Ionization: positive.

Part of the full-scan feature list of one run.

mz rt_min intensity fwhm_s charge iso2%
158.966 14.67 1.5e1 6 - -
516.443 14.67 1.4e1 8 - -
137.966 14.67 1.1e1 4 - -
609.580 14.67 1.0e1 5 - -
606.578 14.68 2.7e1 9 - -
590.548 14.68 2.3e1 11 - -
659.266 14.68 2.3e1 8 - -
648.642 14.68 2.2e1 6 - -
660.624 14.68 2.0e1 10 - -
670.612 14.68 1.4e1 5 - -
556.577 14.68 1.2e1 6 - -
182.960 14.69 5.6e1 7 - -
223.981 14.69 3.1e1 9 - -
594.581 14.70 3.0e1 4 - -
552.539 14.70 2.8e1 6 - -
478.434 14.70 2.5e1 5 - -
586.523 14.70 1.7e1 8 - -
614.560 14.70 1.5e1 3 - -
466.426 14.71 3.4e1 7 - -
604.555 14.71 2.9e1 3 - -
538.519 14.71 2.8e1 5 - -
115.963 14.71 2.3e1 9 - -
504.443 14.71 1.6e1 6 - -
637.285 14.71 4.6e1 7 - -
620.590 14.71 2.3e1 5 - -
588.525 14.71 2.3e1 7 - -
567.554 14.71 2.0e1 12 - -
577.542 14.71 2.0e1 7 - -
602.551 14.71 1.9e1 7 - -
141.956 14.71 1.6e1 5 - -
454.425 14.71 1.5e1 7 - -
619.399 14.71 9.1e0 4 - -
243.878 14.72 5.1e1 5 - -
534.489 14.72 3.0e1 6 1 -
284.907 14.72 2.5e1 9 - -
498.492 14.72 2.0e1 8 - -
581.573 14.72 1.4e1 4 - -
399.301 14.72 1.2e1 6 - -
270.094 14.72 1.0e1 5 - -
583.596 14.72 8.8e0 3 - -
508.481 14.73 3.3e1 7 - -
608.598 14.73 3.2e1 5 - -
520.472 14.74 3.2e1 4 - -
688.659 14.74 2.2e1 5 - -
539.519 14.74 1.6e1 4 - -
533.487 14.74 1.1e1 5 - -
575.548 14.74 1.0e1 4 - -
143.068 14.74 1.0e1 5 - -
482.461 14.75 3.8e1 3 - -
110.013 14.75 1.5e1 12 - -
579.562 14.75 1.2e1 7 - -
696.636 14.75 1.1e1 6 - -
554.547 14.76 2.6e1 8 - -
618.586 14.76 2.6e1 6 - -
480.445 14.76 3.9e1 4 - -
510.482 14.76 3.6e1 7 - -
145.950 14.76 2.9e1 12 - -
532.477 14.76 2.7e1 7 - -
450.385 14.76 1.7e1 4 - -
519.462 14.76 1.7e1 6 - -
600.547 14.76 1.6e1 4 - -
182.956 14.77 5.0e1 8 - -
576.535 14.77 3.3e1 8 - -
582.570 14.77 2.2e1 5 - -
523.486 14.77 1.6e1 4 - -
140.993 14.78 4.5e1 5 - -
550.521 14.78 3.9e1 3 1 -
590.542 14.78 3.7e1 11 - -
564.540 14.78 3.3e1 6 - -
521.478 14.78 1.9e1 5 - -
479.427 14.78 1.0e1 5 - -
592.573 14.79 3.3e1 17 - -
505.244 14.79 3.1e1 21 - -
602.549 14.79 2.9e1 6 - -
470.450 14.79 2.0e1 5 - -
509.474 14.79 2.0e1 8 - -
535.494 14.79 1.9e1 4 - -
101.501 14.79 1.2e1 4 - -
223.986 14.80 4.3e1 7 - -
245.875 14.80 2.6e1 5 - -
624.606 14.80 2.5e1 4 - -
656.593 14.80 1.3e1 4 - -
566.554 14.81 3.8e1 8 - -
313.267 14.81 3.3e1 7 - -
648.628 14.81 2.7e1 6 - -
507.266 14.81 2.4e1 5 - -
504.453 14.81 2.4e1 5 - -
658.607 14.81 1.8e1 8 - -
143.062 14.81 1.2e1 6 - -
702.648 14.81 1.2e1 3 - -
492.431 14.82 2.8e1 3 - -
470.462 14.82 2.3e1 6 - -
593.579 14.82 2.2e1 8 - -
650.640 14.82 1.8e1 6 - -
502.428 14.82 1.3e1 8 - -
688.651 14.82 1.2e1 5 - -
673.652 14.82 1.0e1 7 - -
720.699 14.82 8.1e0 3 - -
608.607 14.82 3.3e1 4 - -
674.638 14.82 1.9e1 5 - -
664.643 14.82 1.4e1 5 - -
684.632 14.82 1.3e1 4 - -
464.410 14.83 1.8e1 7 - -
241.884 14.83 1.5e1 5 - -
113.012 14.84 4.4e1 32 - -
518.459 14.84 4.1e1 12 - -
644.601 14.84 2.2e1 3 - -
494.465 14.85 3.9e1 6 - -
582.577 14.85 3.2e1 8 - -
478.433 14.85 2.3e1 6 - -
670.603 14.85 1.5e1 5 - -
557.541 14.85 1.1e1 4 - -
246.878 14.85 1.0e1 9 - -
468.449 14.86 2.7e1 5 - -
636.627 14.86 2.5e1 16 - -
609.596 14.86 2.0e1 12 - -
575.535 14.86 1.5e1 7 - -
443.321 14.86 1.3e1 6 - -
552.532 14.87 4.5e1 8 - -
101.067 14.87 3.5e1 22 - -
597.605 14.87 1.3e1 7 - -
534.482 14.87 4.8e1 3 - -
282.277 14.87 4.7e1 3 - -
617.557 14.87 1.5e1 10 - -
178.991 14.87 9.1e0 4 - -
578.548 14.88 5.1e1 3 - -
606.575 14.88 4.2e1 7 - -
610.607 14.88 3.1e1 5 - -
600.544 14.88 1.9e1 3 - -
165.983 14.88 1.9e1 4 - -
504.440 14.88 1.8e1 4 - -
519.458 14.88 1.6e1 8 - -
547.489 14.88 1.4e1 13 - -
728.681 14.88 1.3e1 4 - -
527.535 14.88 9.1e0 3 - -
522.494 14.89 4.7e1 5 - -
618.580 14.89 3.7e1 10 - -
622.619 14.89 3.2e1 8 - -
616.569 14.89 2.4e1 5 - -
495.465 14.89 2.3e1 4 - -
493.448 14.89 1.4e1 3 - -
506.457 14.90 4.8e1 8 - -
282.272 14.90 4.5e1 4 - -
157.083 14.90 3.0e1 5 - -
596.595 14.90 2.5e1 7 - -
470.456 14.90 2.0e1 5 - -
654.597 14.90 1.4e1 5 - -
479.426 14.90 9.1e0 5 - -
141.981 14.91 5.5e1 8 - -
540.529 14.91 3.4e1 6 - -
588.525 14.91 3.0e1 7 - -
621.605 14.91 2.3e1 7 - -
619.573 14.91 1.3e1 4 - -
355.282 14.91 1.1e1 5 - -
101.968 14.91 8.2e0 5 - -
538.517 14.92 4.5e1 10 - -
524.509 14.92 4.3e1 13 1 -
581.565 14.92 2.3e1 5 - -
142.984 14.92 2.3e1 7 - -
577.549 14.92 2.0e1 5 - -
542.534 14.92 1.8e1 4 - -
535.502 14.92 1.8e1 10 - -
647.606 14.92 1.7e1 4 - -
652.663 14.92 1.7e1 4 - -
243.881 14.93 6.3e1 15 - -
606.585 14.93 4.0e1 4 - -
662.631 14.93 3.7e1 7 - -
138.974 14.93 2.9e1 6 - -
677.657 14.93 1.1e1 6 - -
546.484 14.93 3.6e1 8 - -
137.959 14.93 1.6e1 9 - -
244.875 14.93 1.1e1 6 - -
535.488 14.94 2.5e1 4 - -
245.878 14.95 3.8e1 5 - -
526.513 14.95 3.4e1 5 - -
602.555 14.95 2.8e1 4 - -
507.260 14.95 2.8e1 4 - -
553.542 14.95 2.3e1 9 - -
537.509 14.95 2.2e1 3 - -
110.014 14.95 1.5e1 4 - -
456.455 14.95 1.4e1 3 - -
634.605 14.96 3.4e1 4 - -
549.511 14.96 2.8e1 5 - -
101.006 14.96 2.3e1 3 - -
578.555 14.97 4.4e1 4 - -
574.517 14.97 3.0e1 20 - -
468.449 14.97 2.9e1 2 - -
504.443 14.97 2.9e1 5 - -
651.655 14.97 1.8e1 3 - -
186.976 14.98 5.8e1 11 - -
620.586 14.98 4.7e1 5 - -
634.619 14.98 3.7e1 5 - -
567.554 14.98 2.1e1 6 - -
555.554 14.98 1.5e1 3 - -
341.246 14.98 1.3e1 7 - -
399.298 14.98 1.2e1 4 - -
570.464 14.98 1.5e1 4 - -
544.475 14.99 3.1e1 5 - -
507.461 14.99 2.3e1 3 - -
549.501 14.99 2.3e1 4 - -
